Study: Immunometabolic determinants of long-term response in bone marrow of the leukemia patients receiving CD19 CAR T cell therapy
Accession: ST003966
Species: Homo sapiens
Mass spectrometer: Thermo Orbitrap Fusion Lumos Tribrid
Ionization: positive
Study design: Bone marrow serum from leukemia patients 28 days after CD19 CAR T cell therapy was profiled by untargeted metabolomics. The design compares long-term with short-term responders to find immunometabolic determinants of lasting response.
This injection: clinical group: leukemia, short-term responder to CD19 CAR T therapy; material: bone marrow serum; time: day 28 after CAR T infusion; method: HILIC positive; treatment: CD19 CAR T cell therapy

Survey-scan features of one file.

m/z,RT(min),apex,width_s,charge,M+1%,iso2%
284.115,1.45,8.2e5,3,-,-,-
487.336,1.45,7.8e5,3,-,-,-
301.119,1.45,4.5e5,3,-,-,-
258.206,1.45,3.8e5,96,-,-,-
189.078,1.45,2.4e5,3,-,-,-
403.136,1.45,1.9e5,26,-,-,-
381.171,1.45,1.8e5,12,-,-,-
416.286,1.46,2.0e6,2,-,-,-
144.102,1.46,8.0e5,2,-,-,-
481.351,1.46,4.7e5,10,-,-,-
498.379,1.46,4.5e5,6,-,-,-
509.348,1.46,3.4e5,3,-,-,-
459.368,1.46,3.1e5,6,-,-,-
202.217,1.46,2.9e5,9,-,-,-
87.044,1.46,2.7e5,7,-,-,-
267.084,1.46,2.6e5,16,-,-,-
266.139,1.47,1.6e6,95,-,-,-
141.102,1.47,1.4e6,2,-,-,-
126.091,1.47,1.0e6,22,-,-,-
460.312,1.47,8.1e5,2,-,-,-
279.142,1.47,4.7e5,98,-,-,-
118.086,1.47,4.0e5,32,-,-,-
146.980,1.47,3.2e5,7,-,-,-
458.314,1.47,3.2e5,2,-,-,-
214.144,1.47,2.0e5,7,-,-,-
124.076,1.47,1.8e5,40,-,-,-
297.191,1.47,7.1e5,3,-,-,-
86.060,1.47,5.2e5,2,-,-,-
171.113,1.47,2.2e5,10,-,-,-
98.060,1.47,2.2e5,17,-,-,-
354.337,1.47,2.1e5,45,-,-,-
335.295,1.47,2.0e5,4,-,-,-
314.218,1.48,8.9e5,3,-,-,-
205.133,1.48,4.5e5,2,-,-,-
531.363,1.48,2.9e5,4,-,-,-
161.071,1.48,1.7e5,3,-,-,-
199.144,1.49,5.6e5,2,-,-,-
388.254,1.49,4.1e5,11,-,-,-
504.338,1.49,3.7e5,3,-,-,-
101.073,1.49,3.7e5,3,-,-,-
97.040,1.49,3.6e5,5,-,-,-
128.071,1.49,3.3e5,21,-,-,-
208.133,1.49,3.0e5,7,-,-,-
141.066,1.49,2.7e5,3,-,-,-
780.552,1.49,2.6e5,14,-,-,-
733.556,1.49,2.6e5,17,-,-,-
156.138,1.49,2.3e5,8,-,-,-
242.212,1.49,2.2e5,17,-,-,-
536.403,1.50,2.2e5,7,-,-,-
197.128,1.50,1.7e5,38,-,-,-
731.604,1.50,1.7e5,4,-,-,-
244.191,1.51,1.2e6,5,1,17,-
485.383,1.51,4.4e5,4,1,45,-
109.076,1.51,2.7e5,4,-,-,-
310.201,1.51,1.9e5,4,-,-,-
448.350,1.51,1.6e5,3,-,-,-
124.087,1.52,1.7e6,4,-,-,-
358.243,1.52,6.8e5,3,-,-,-
79.021,1.52,5.3e5,4,-,-,-
274.274,1.52,4.8e5,16,-,-,-
250.144,1.52,2.4e5,4,-,-,-
394.353,1.52,2.0e5,22,-,-,-
457.347,1.52,1.9e5,3,-,-,-
293.248,1.52,1.9e5,6,-,-,-
476.306,1.52,1.8e5,9,-,-,-
137.096,1.52,1.7e5,12,-,-,-
104.992,1.53,5.7e5,3,-,-,-
217.105,1.53,4.8e5,5,-,-,-
548.365,1.53,2.9e5,4,-,-,-
135.044,1.53,2.7e5,21,-,-,-
265.156,1.53,2.2e5,12,-,-,-
314.150,1.53,1.6e5,18,-,-,-
318.134,1.54,3.6e5,9,-,-,-
274.165,1.54,2.0e5,12,-,-,-
148.039,1.55,7.8e5,114,-,-,-
402.270,1.55,5.0e5,3,-,-,-
120.044,1.55,2.1e5,8,-,-,-
482.405,1.55,2.1e5,7,-,-,-
664.457,1.56,2.7e5,20,-,-,-
583.254,1.57,1.4e6,7,-,-,-
138.091,1.57,6.4e5,19,-,-,-
127.087,1.57,2.9e5,5,-,-,-
508.375,1.57,2.6e5,20,-,-,-
261.131,1.57,1.9e5,15,-,-,-
134.060,1.57,1.8e5,3,-,-,-
239.149,1.58,1.4e6,6,1,12,-
151.096,1.58,7.7e5,11,-,-,-
730.538,1.58,2.1e5,15,-,-,-
249.185,1.59,1.7e6,10,1,19,-
582.246,1.59,8.2e5,7,-,-,-
156.113,1.59,6.1e5,52,-,-,-
219.057,1.59,5.3e5,80,-,-,-
256.176,1.59,3.5e5,7,-,-,-
446.296,1.59,2.4e5,3,-,-,-
360.238,1.59,1.9e5,20,-,-,-
231.174,1.59,1.7e5,11,-,-,-
212.164,1.60,4.6e5,5,-,-,-
115.050,1.60,4.3e5,4,-,-,-
547.219,1.60,3.5e5,13,1,30,-
267.195,1.60,3.0e5,18,-,-,-
